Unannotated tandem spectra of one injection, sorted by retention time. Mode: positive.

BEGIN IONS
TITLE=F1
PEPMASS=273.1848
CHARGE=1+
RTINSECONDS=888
149.0698 9
151.0609 3
159.1021 3
162.1725 2
163.1577 4
189.2090 4
199.1247 10
201.1613 2
207.2252 4
213.1859 3
215.1654 4
217.2015 36
231.2553 9
237.2533 4
255.2297 100
256.1932 9
259.2626 3
264.2643 2
END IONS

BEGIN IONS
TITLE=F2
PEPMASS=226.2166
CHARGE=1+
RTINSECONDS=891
86.1226 19
123.0955 3
124.0518 3
128.9102 6
136.1079 6
141.1471 5
147.1902 4
150.1601 8
155.0924 3
166.1231 12
168.2109 4
173.1767 3
180.1437 6
191.1873 4
193.1870 3
198.2512 10
208.1800 100
209.2479 14
210.1812 2
END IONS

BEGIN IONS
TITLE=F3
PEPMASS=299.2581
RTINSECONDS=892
142.9756 3
159.1265 5
171.2085 3
197.1224 3
199.0532 100
211.1060 2
225.1654 3
239.1696 10
243.1145 4
253.1761 13
257.1671 2
271.2982 5
281.2164 17
282.2865 9
END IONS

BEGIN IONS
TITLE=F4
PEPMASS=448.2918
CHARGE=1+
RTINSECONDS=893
101.0594 22
110.1352 6
128.9527 7
142.0639 6
185.1537 100
278.1206 6
306.1790 11
326.0775 6
363.1910 8
390.2396 22
416.3400 5
441.6917 7
END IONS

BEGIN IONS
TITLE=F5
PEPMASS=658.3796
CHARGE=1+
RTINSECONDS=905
183.1395 3
187.0551 7
201.1528 7
227.2833 6
241.1388 33
255.1495 36
387.2646 25
401.3134 4
441.2886 100
455.3947 5
515.4285 11
569.3599 23
586.8483 3
587.4775 23
641.4582 45
END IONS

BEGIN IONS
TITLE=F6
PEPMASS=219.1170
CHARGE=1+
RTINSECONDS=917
91.0510 100
97.1269 3
107.1190 3
119.0914 2
121.1081 3
134.9869 5
141.0403 49
145.1848 2
149.0786 13
157.1737 2
159.0243 7
163.1521 14
178.0825 15
191.1429 11
192.1151 2
201.1504 16
217.1209 2
END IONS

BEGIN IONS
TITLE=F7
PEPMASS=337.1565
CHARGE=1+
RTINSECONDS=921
106.9931 4
109.1487 5
137.0799 8
139.0152 4
149.1609 7
169.1505 3
171.1721 4
195.1003 9
203.1705 4
223.1860 5
243.1752 5
249.2214 8
263.1846 3
275.3094 5
277.2386 12
279.2380 7
281.2472 11
291.1989 11
292.2117 5
301.3058 13
319.2545 100
320.1534 4
END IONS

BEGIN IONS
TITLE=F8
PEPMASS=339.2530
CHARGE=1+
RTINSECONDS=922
95.0586 4
105.0235 3
121.1118 6
137.1239 3
149.1636 8
151.1454 7
169.0400 6
191.1836 3
195.0989 4
207.1209 4
209.9592 3
217.0965 67
219.1623 3
247.1511 7
253.9239 6
265.2771 6
279.2709 4
283.2142 4
285.3026 5
303.3408 8
311.1811 4
321.3105 100
END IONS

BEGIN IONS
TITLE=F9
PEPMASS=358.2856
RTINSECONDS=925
227.1523 17
228.1328 64
229.1344 75
253.2454 2
340.6666 22
341.3309 100
END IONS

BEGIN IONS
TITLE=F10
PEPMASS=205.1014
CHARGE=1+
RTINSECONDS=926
95.0912 14
108.9852 32
121.1497 29
133.9294 11
135.1357 29
145.0430 14
147.0238 39
161.9164 22
163.8609 73
187.2256 92
188.0756 12
195.1646 3
197.9384 20
200.1581 23
201.2511 8
202.0676 100
203.0524 77
END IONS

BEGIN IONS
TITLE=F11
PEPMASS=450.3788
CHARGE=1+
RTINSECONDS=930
144.9946 12
217.1416 4
289.1776 18
361.2436 5
432.4500 13
433.3690 100
END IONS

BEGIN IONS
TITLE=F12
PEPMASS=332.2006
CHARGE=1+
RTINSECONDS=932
136.1094 6
149.0995 9
167.1457 7
190.1143 8
192.1577 6
193.0622 7
219.1750 26
244.2090 8
247.0131 17
251.0914 7
254.2122 11
269.2195 7
275.1535 9
276.2099 6
287.7935 14
291.9071 8
297.1993 32
300.1648 7
301.2645 9
314.2934 100
315.3283 51
323.2546 8
END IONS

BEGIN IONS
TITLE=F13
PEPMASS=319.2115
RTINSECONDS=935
137.0383 2
149.1361 2
163.1756 2
179.1231 3
197.1575 19
207.0463 20
245.1600 7
261.3189 4
263.1175 100
283.2579 2
301.2010 17
END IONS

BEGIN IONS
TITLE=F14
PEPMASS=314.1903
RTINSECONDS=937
105.0750 4
165.1334 2
183.1188 7
184.1490 7
185.1992 8
194.1907 2
214.2182 6
219.1401 32
295.2981 3
296.3693 26
297.2246 100
298.3243 3
END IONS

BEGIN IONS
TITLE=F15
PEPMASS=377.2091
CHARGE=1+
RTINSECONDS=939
126.9603 10
136.9322 8
149.1610 8
165.1973 9
193.2336 11
210.0673 8
221.1206 8
247.2127 14
251.2624 9
271.0049 9
293.0909 18
294.0475 11
316.2046 16
317.1946 19
319.3602 15
331.3564 13
333.0963 10
335.2493 11
349.2903 16
358.3915 24
359.3995 100
360.2984 36
END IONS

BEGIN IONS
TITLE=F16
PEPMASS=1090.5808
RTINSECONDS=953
287.1497 15
301.1641 16
373.2515 15
387.1743 16
441.3051 17
487.2757 38
501.2905 24
573.3368 32
627.4447 23
641.4802 17
673.4370 47
687.4152 55
701.4108 13
773.4013 29
813.5936 19
827.5943 35
873.4960 100
887.5037 26
901.6194 28
959.5818 30
1001.6084 29
1013.6364 36
END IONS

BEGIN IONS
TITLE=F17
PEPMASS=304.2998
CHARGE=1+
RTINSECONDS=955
91.0663 19
109.0641 5
149.0587 5
176.1109 6
182.1649 5
183.1913 12
185.9362 4
191.1502 4
201.0093 4
205.1839 4
212.1816 100
215.2278 10
216.2443 6
219.0947 9
220.0544 4
234.1807 8
246.3070 5
261.7472 6
266.2339 6
269.2146 4
286.2379 91
END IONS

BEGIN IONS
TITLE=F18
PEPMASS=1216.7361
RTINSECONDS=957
251.2174 2
311.1656 2
329.3061 18
353.2760 3
355.3178 3
373.3275 3
419.1941 2
433.3509 2
441.4887 3
477.4131 16
485.3282 3
529.4308 2
573.4098 2
617.4547 3
653.4853 4
661.5621 3
785.6050 4
829.8396 3
1095.7792 20
1155.8051 3
1199.8243 100
1200.4824 4
END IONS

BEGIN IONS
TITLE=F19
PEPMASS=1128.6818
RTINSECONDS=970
251.1218 3
311.1556 2
329.1686 11
353.2307 3
355.2814 2
397.3015 3
477.3303 12
521.2234 2
741.4375 4
1007.6365 25
1023.7475 2
1067.7988 3
1111.6847 100
1112.4559 3
END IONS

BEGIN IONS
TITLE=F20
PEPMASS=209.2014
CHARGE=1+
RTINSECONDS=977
100.1109 18
111.0954 3
115.0351 4
121.0912 13
123.1657 2
125.0099 3
128.8589 4
129.9582 4
133.1576 3
135.1354 10
138.0976 8
139.1453 9
141.0690 6
149.1337 23
151.1769 8
153.1310 7
163.2078 20
165.1469 3
167.1188 5
181.1584 5
191.0840 100
193.1233 5
END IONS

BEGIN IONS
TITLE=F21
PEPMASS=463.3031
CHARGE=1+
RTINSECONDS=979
97.9985 14
114.1407 13
128.9535 47
155.1683 14
164.9220 21
176.9229 14
179.2247 15
185.1530 42
186.1585 45
195.0390 16
300.7099 15
303.1803 31
320.9496 17
375.2503 31
455.6876 15
463.3029 100
END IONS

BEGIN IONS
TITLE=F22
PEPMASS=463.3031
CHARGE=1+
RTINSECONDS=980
115.0993 6
185.0944 10
186.1686 11
209.2287 4
265.1881 5
302.1911 6
333.2859 5
355.1053 4
356.8857 9
359.2656 6
370.8838 12
376.4059 6
386.3669 6
403.2182 17
405.2383 75
421.1997 4
427.2302 4
431.1877 5
445.2736 26
446.2783 56
454.8942 100
455.7839 4
END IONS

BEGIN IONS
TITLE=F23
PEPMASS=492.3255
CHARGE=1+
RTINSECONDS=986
405.2580 56
474.7027 14
475.3802 100
483.9153 11
484.5364 5
END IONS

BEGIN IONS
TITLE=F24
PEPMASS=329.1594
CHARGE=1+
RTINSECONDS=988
98.9839 69
105.9303 4
117.0701 11
128.9535 7
149.0588 6
174.9925 8
176.9892 8
178.1157 4
181.1362 4
187.1117 100
204.1416 6
206.1273 6
207.1249 5
209.0961 11
226.8857 16
227.1437 8
237.7934 5
240.2524 5
251.1433 31
256.2322 5
268.2634 63
269.1900 28
END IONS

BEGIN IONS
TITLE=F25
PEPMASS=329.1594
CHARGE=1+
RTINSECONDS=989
117.0710 3
157.0556 4
187.1810 44
207.1525 10
209.1437 8
213.0815 29
217.0620 15
251.0388 30
253.0103 23
259.1535 6
269.1484 53
271.1765 4
273.0905 100
284.3441 2
301.3011 3
311.2866 12
312.3112 3
END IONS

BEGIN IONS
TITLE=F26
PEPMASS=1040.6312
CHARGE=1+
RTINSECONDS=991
311.2449 2
327.2211 2
329.1773 11
353.2411 2
477.3063 13
485.3867 2
521.3813 2
919.5594 30
979.5571 4
1022.7695 6
1023.6906 100
END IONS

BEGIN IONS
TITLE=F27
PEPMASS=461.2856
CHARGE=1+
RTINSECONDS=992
91.9594 52
108.9245 45
128.9534 65
135.0799 78
140.1432 100
152.8247 45
182.8631 40
255.1371 59
348.2857 72
361.1352 62
END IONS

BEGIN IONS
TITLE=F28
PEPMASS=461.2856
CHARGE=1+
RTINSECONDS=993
149.0655 9
220.1189 9
255.1068 13
281.2842 9
289.2371 17
313.2463 8
321.3049 31
339.3190 26
340.3565 11
348.3175 82
349.4250 45
373.3507 10
376.1439 7
401.2605 23
403.1181 17
405.3720 7
406.3883 7
415.2277 13
416.7949 16
418.3820 8
443.3700 100
444.3974 35
END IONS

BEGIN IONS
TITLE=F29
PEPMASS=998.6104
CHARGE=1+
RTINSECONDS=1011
329.1889 4
330.2262 4
478.3666 5
479.4251 3
875.5817 2
876.6808 9
877.6536 22
937.7308 4
980.8426 12
981.7056 100
END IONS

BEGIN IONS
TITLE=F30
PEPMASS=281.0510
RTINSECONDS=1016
95.0493 2
97.1319 5
135.0271 2
137.1619 3
139.1553 4
151.1100 4
153.1487 2
155.1180 2
167.2186 2
169.1370 7
181.2185 3
183.1848 4
221.2359 4
223.1830 4
225.1502 2
235.1973 17
245.2119 24
253.1921 4
263.1972 100
264.2654 3
END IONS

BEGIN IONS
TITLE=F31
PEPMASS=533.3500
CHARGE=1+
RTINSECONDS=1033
195.1171 17
216.9521 14
299.2032 14
327.0970 15
390.3022 14
413.3647 16
421.3349 23
425.3991 15
429.0748 23
441.4212 30
473.4475 22
474.7501 31
475.4446 16
477.3435 38
485.4081 14
488.4654 22
489.3039 47
490.2041 14
515.4983 100
516.4107 46
524.7935 67
525.5183 17
END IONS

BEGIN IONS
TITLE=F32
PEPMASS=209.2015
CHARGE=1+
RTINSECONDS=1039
67.0952 2
107.0695 2
110.9857 3
121.1150 16
125.0881 9
130.9970 6
133.0090 4
137.0999 12
149.1356 10
149.9804 3
153.1113 17
165.0519 6
166.1449 4
167.1231 6
168.0660 6
173.1016 2
182.1957 56
191.1722 100
192.1631 7
206.1053 3
END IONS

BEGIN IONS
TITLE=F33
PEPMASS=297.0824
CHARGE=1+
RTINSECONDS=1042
83.0146 3
91.0727 4
107.0870 3
123.1263 10
130.0860 4
137.1235 20
151.1555 21
153.0485 4
165.2026 6
169.2215 4
175.1423 3
177.1556 8
179.1982 11
181.1433 12
193.2491 12
195.2256 3
205.2362 15
209.1472 4
219.1713 56
241.2563 4
279.2700 100
281.0936 33
END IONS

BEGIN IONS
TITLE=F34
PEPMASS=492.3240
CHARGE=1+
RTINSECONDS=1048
226.1930 2
364.2336 2
379.4132 5
380.3774 17
392.7809 3
419.3852 5
431.3885 3
432.3444 2
434.1146 4
436.4145 5
447.3699 8
457.0964 3
474.7090 19
475.4106 100
483.9708 22
END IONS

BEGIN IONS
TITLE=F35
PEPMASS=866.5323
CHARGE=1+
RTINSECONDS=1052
478.4310 2
641.4534 2
743.6292 2
744.5534 11
745.5197 25
848.7646 10
849.5952 100
END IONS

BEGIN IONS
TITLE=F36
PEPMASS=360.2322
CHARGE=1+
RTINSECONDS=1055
123.1066 14
150.0949 11
175.1465 48
186.1881 12
191.2381 18
216.0950 21
249.0240 13
275.0190 31
275.9947 17
288.0713 15
300.2587 20
301.3347 15
303.2641 36
315.2074 100
326.2740 18
328.2807 16
335.1053 19
341.3919 29
342.3827 89
343.3366 34
344.1374 12
346.1062 11
END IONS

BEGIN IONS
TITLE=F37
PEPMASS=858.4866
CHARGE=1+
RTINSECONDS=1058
187.0960 2
201.0850 5
241.0577 7
255.0900 21
387.3187 40
401.1696 18
441.3252 42
455.3313 19
515.3517 4
529.2857 6
569.4501 3
587.4411 50
641.4602 100
673.7349 3
715.3830 71
733.5281 9
769.5997 20
771.6942 4
773.3442 3
787.4698 7
841.6097 3
849.5934 3
END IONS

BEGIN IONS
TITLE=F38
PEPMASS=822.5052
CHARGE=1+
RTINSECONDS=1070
699.3405 2
700.4842 11
701.4923 27
805.5023 100
END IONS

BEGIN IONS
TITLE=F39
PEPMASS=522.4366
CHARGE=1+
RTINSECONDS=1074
145.0646 13
217.1541 4
289.1688 24
361.3297 9
433.3635 5
503.8650 2
504.7661 17
505.4615 100
END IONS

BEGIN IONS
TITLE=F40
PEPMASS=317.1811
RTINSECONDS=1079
117.0396 100
118.0726 97
119.1174 38
149.0763 18
189.1154 14
194.1283 18
195.1853 15
196.1808 12
217.1202 12
229.1736 12
243.1793 10
255.2357 11
257.1817 19
259.3015 16
261.1488 20
271.2540 25
273.2256 10
275.2892 14
285.2712 18
289.1994 28
299.3044 99
300.2120 41
END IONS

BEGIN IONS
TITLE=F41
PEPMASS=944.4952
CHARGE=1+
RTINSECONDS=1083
285.1216 3
325.2127 5
327.2435 2
475.3566 4
493.3297 11
531.3326 3
549.4088 3
569.3957 7
623.4526 8
643.4668 6
741.3969 7
759.4413 12
777.4819 19
815.5714 5
909.5355 13
927.4891 100
END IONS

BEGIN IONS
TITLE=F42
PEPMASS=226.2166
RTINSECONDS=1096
85.0413 4
86.0756 43
100.0582 14
122.1603 3
123.1296 8
127.1196 3
133.1223 3
136.1035 8
155.1268 13
165.1484 4
166.1573 40
167.2045 38
168.1649 17
169.1646 8
180.1629 8
182.0322 7
184.1146 5
191.1770 9
192.2375 5
208.1578 100
209.1736 17
209.8500 3
END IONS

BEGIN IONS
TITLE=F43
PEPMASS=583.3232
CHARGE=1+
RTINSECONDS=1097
177.1054 5
257.1849 9
265.1696 2
301.3292 11
309.2094 5
341.2782 34
353.2683 3
363.4389 2
415.3322 8
455.5392 3
460.5188 3
523.3855 3
525.4136 2
527.2257 4
538.5609 6
539.4547 4
565.2938 100
566.3824 5
575.1294 3
END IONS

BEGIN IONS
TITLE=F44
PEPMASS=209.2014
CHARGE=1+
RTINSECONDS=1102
71.0599 2
81.1055 2
99.0310 2
109.0368 7
111.1233 2
125.1672 2
133.1758 3
135.1741 8
137.1608 2
139.1685 5
147.0318 6
149.0649 18
151.1853 15
153.1628 11
163.2082 8
169.0187 4
191.1620 100
206.2312 7
END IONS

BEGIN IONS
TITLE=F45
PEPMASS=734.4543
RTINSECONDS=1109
184.0751 3
330.2796 2
508.4590 2
612.5178 14
613.4941 28
716.3444 7
717.5347 100
END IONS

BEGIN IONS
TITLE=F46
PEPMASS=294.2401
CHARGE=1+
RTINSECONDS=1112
103.9991 2
128.9539 9
156.8996 2
182.1398 18
182.7799 2
192.9554 2
240.2465 2
259.8837 2
294.2400 100
END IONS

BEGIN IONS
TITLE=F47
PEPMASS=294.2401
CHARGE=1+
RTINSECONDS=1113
140.1777 6
149.9557 7
164.1811 7
167.1201 9
171.2063 10
176.1380 7
180.9353 7
184.1463 6
210.2614 13
222.1433 7
231.1926 12
234.1144 13
234.9848 10
238.1488 16
250.1299 11
251.1910 18
252.2457 16
253.2456 7
259.3057 12
276.2437 81
277.2626 100
277.9399 6
END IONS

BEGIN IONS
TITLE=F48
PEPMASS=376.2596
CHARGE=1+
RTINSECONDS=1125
109.0190 4
128.8802 2
160.8681 2
212.1955 2
236.1115 2
241.2749 2
271.3414 3
289.2017 3
290.2687 3
290.9420 3
292.2834 4
297.1981 3
300.3000 3
302.2871 2
316.1095 6
317.3479 6
331.2927 8
333.8785 3
335.2764 2
358.2888 37
359.2852 10
376.2577 100
END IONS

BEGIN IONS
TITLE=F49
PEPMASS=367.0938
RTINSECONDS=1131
123.9578 3
136.9895 3
140.1668 5
160.0320 5
193.2483 4
195.1154 7
209.1072 4
241.1788 36
245.1852 7
265.2495 4
269.2466 3
275.1649 4
277.2215 5
281.1816 7
293.2610 4
307.3552 6
309.0647 100
321.3994 9
325.3949 11
339.9809 39
349.3551 76
350.3938 4
END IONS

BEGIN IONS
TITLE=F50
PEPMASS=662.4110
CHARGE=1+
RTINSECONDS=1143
185.2236 2
199.0712 52
213.1458 2
301.1900 41
367.7360 2
385.3128 16
387.2197 3
399.3290 27
501.3091 100
501.9496 3
527.3292 7
577.2346 2
585.4237 56
599.5597 3
604.5215 3
618.4304 3
643.2236 2
644.5282 10
645.4654 29
END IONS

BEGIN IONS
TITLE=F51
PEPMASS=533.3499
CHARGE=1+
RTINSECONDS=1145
248.8856 18
335.2677 14
360.8563 15
413.2643 30
427.8386 17
443.7496 15
448.1455 16
470.3846 31
472.4836 13
473.3911 32
474.2788 14
475.3801 37
476.2925 20
487.4826 14
488.7274 21
489.6791 20
490.9831 18
497.4671 13
515.4357 100
516.4605 57
524.6362 69
525.4797 14
END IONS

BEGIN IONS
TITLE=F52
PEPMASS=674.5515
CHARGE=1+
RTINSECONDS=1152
279.1061 100
297.2710 6
405.0842 81
420.3743 7
421.3367 6
515.0987 5
524.3930 9
525.4146 21
526.8978 7
569.4435 4
589.4525 4
599.3564 8
612.4476 4
614.3799 7
615.4694 5
616.9057 6
629.4717 26
630.5646 8
633.3486 5
656.6801 11
657.6238 28
667.5822 8
END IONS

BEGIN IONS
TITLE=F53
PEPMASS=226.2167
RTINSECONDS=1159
69.0011 4
99.1047 4
100.1274 24
124.9718 3
131.0016 7
132.9602 5
150.1621 3
153.0662 5
162.1457 8
166.1103 45
167.2036 26
168.1577 8
169.1225 4
173.8096 4
181.2106 4
185.1240 6
190.2032 4
193.1894 3
194.0184 8
207.1310 7
208.1296 100
209.1788 25
END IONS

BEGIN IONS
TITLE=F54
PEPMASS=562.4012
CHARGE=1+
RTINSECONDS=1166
362.3531 20
389.4542 15
419.4478 13
425.0056 15
468.4103 14
475.2350 17
477.5852 33
478.2246 11
483.5251 13
499.3514 17
502.4907 15
504.5910 22
506.3743 14
517.6085 11
519.4316 17
530.4409 13
535.8869 11
538.9809 15
544.6586 88
545.4985 100
551.7400 27
554.0737 20
END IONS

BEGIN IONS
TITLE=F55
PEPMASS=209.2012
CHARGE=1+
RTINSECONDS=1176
71.0357 11
80.9820 6
95.0993 14
97.1152 7
109.1182 10
113.0599 7
123.1085 17
124.1133 4
125.1015 4
135.0941 33
139.1195 24
149.0666 30
150.1651 8
153.1846 14
163.0658 20
166.9553 16
173.1913 8
181.0917 8
182.2292 46
191.1339 100
191.9716 24
193.1873 4
END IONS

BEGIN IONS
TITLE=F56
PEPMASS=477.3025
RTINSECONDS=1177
102.1113 9
213.2384 34
214.2148 45
283.2172 8
313.1918 11
323.2227 7
364.1767 18
365.3276 7
374.3971 7
397.4541 8
399.3306 7
400.2396 13
417.3241 16
419.3917 24
420.2734 41
421.2430 100
432.2580 8
433.4345 9
441.4275 7
459.3798 53
460.3817 77
468.9434 14
END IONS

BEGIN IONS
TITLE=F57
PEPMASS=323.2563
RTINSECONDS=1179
97.0335 17
123.0777 7
151.0318 6
163.1297 6
177.1622 7
181.1712 6
211.0702 10
239.1553 5
245.2523 7
247.2621 7
249.1677 5
263.1958 9
265.1232 11
267.0922 6
268.1068 65
277.3292 9
281.3127 7
287.2919 19
295.1771 5
305.3033 100
306.3124 11
323.2601 44
END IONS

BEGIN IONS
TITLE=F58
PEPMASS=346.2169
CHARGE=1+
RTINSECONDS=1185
140.0034 3
149.1534 3
157.1600 3
178.1909 4
207.1149 100
207.7911 3
212.2491 7
220.1332 3
232.2449 4
233.2239 22
234.1218 12
244.1953 3
273.2873 2
282.3359 3
286.8826 3
304.2020 3
309.1950 4
311.2812 92
314.3672 3
319.7723 5
328.2820 39
329.3535 10
END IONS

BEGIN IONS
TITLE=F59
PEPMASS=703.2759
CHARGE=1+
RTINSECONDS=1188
148.9523 5
184.0452 2
199.1016 8
235.0762 24
383.1871 19
401.1560 6
433.2646 4
451.2399 2
469.2529 19
531.2161 5
537.3566 3
617.2946 100
618.3268 5
667.4747 2
685.5579 19
686.5750 9
695.1365 2
END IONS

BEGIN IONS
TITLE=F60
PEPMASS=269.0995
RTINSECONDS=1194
81.1175 3
85.0837 3
111.1519 7
121.1067 3
125.1436 4
135.1630 3
137.0620 6
141.1544 4
149.1298 12
157.0624 3
161.1098 3
175.2245 2
177.1354 6
185.1498 2
195.2167 4
207.9290 2
209.1858 6
213.1684 5
233.2191 57
241.2809 4
251.2555 100
252.2803 8
END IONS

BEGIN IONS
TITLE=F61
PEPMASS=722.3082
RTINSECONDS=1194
149.0232 100
150.0268 40
151.0271 10
184.0734 58
199.0754 32
200.0780 17
217.0853 28
218.0906 15
235.0961 54
236.1000 44
237.1033 11
283.0201 9
304.1552 8
383.1133 15
384.1149 30
385.1176 22
401.1208 22
402.1264 37
403.1279 38
471.1916 15
619.2056 26
705.2810 99
END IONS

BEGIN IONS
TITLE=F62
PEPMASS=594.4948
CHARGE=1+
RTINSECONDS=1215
145.1559 19
184.0037 63
184.8879 8
217.1472 7
289.2071 33
361.3854 8
417.6629 7
433.2009 13
453.4854 7
491.3706 13
505.5506 9
507.6060 8
509.2708 7
531.5497 7
534.4171 31
535.4417 58
536.4117 24
539.4193 23
548.6268 8
551.3014 7
576.9786 60
577.7021 100
END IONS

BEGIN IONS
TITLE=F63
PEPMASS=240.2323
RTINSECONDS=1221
70.9648 15
86.0689 78
99.0883 13
100.0963 65
101.0118 23
123.1299 15
134.0285 9
136.1371 14
137.1067 10
141.1296 23
154.1697 10
155.1211 17
167.1614 12
169.1719 14
180.1645 18
183.1116 16
195.2193 59
197.0140 15
198.1670 20
199.1766 10
222.1667 100
223.2852 73
END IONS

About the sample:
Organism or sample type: Homo sapiens
MS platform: LTQ Orbitrap Velos
Preparation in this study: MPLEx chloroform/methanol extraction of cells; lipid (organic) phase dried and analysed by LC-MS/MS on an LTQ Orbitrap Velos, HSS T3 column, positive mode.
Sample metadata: method: lipidomics LC-MS/MS, positive mode, HSS T3, LTQ Orbitrap Velos; time: 36 h; treatment: mock infection (no virus); material: primary lung fibroblasts
Project: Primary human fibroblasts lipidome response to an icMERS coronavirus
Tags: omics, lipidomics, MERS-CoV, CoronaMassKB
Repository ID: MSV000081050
